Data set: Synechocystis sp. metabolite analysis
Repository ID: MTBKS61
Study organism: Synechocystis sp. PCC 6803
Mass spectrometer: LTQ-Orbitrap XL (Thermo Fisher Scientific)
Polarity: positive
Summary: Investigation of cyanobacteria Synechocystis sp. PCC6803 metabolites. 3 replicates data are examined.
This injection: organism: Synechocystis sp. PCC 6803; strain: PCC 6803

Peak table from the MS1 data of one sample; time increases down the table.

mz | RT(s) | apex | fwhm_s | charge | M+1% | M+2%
300.1552 | 332 | 1.5e5 | 12 | - | - | -
597.3033 | 332 | 1.4e5 | 14 | 1 | 29 | -
607.3689 | 332 | 7.8e4 | 12 | - | - | -
902.9185 | 332 | 5.1e4 | 23 | - | - | -
427.3527 | 332 | 5.0e4 | 12 | - | - | -
381.2422 | 332 | 5.0e4 | 17 | - | - | -
1300.7100 | 332 | 4.8e4 | 17 | 2 | 127 | -
535.2706 | 332 | 3.8e4 | 14 | - | - | -
826.5675 | 335 | 1.9e5 | 42 | 1 | 47 | -
258.2790 | 335 | 1.6e5 | 14 | - | - | -
1096.5627 | 335 | 1.4e5 | 14 | 2 | 118 | -
402.3575 | 335 | 1.2e5 | 14 | - | - | -
264.2321 | 335 | 1.2e5 | 14 | - | - | -
1227.6869 | 335 | 1.0e5 | 38 | - | - | -
1145.5992 | 335 | 9.9e4 | 14 | 1 | 48 | -
223.0601 | 335 | 9.5e4 | 11 | - | - | -
844.4562 | 335 | 9.1e4 | 26 | - | - | -
796.4700 | 335 | 9.0e4 | 46 | 1 | 38 | -
235.1749 | 335 | 7.9e4 | 85 | - | - | -
386.3263 | 335 | 7.8e4 | 14 | - | - | -
466.4001 | 335 | 7.3e4 | 23 | - | - | -
392.3631 | 335 | 7.1e4 | 17 | - | - | -
860.4675 | 335 | 6.7e4 | 14 | - | - | -
1042.5643 | 335 | 6.1e4 | 17 | - | - | -
1181.5773 | 335 | 5.5e4 | 14 | 1 | 58 | -
1014.6216 | 335 | 4.6e4 | 23 | - | - | -
845.4925 | 335 | 4.5e4 | 20 | - | - | -
1123.7375 | 335 | 4.5e4 | 26 | - | - | -
376.0289 | 335 | 4.4e4 | 26 | - | - | -
1141.6582 | 335 | 4.3e4 | 55 | - | - | -
810.3807 | 335 | 4.0e4 | 17 | 2 | 84 | -
372.1764 | 335 | 3.4e4 | 14 | - | - | -
1374.8975 | 335 | 3.4e4 | 20 | - | - | -
758.4450 | 338 | 1.4e5 | 14 | 1 | 45 | -
294.2637 | 338 | 7.3e4 | 70 | - | - | -
454.4002 | 338 | 6.4e4 | 11 | - | - | -
438.4051 | 338 | 5.2e4 | 20 | - | - | -
566.8294 | 338 | 4.3e4 | 23 | - | - | -
1107.5558 | 338 | 4.2e4 | 17 | - | - | -
325.3211 | 338 | 3.9e4 | 17 | - | - | -
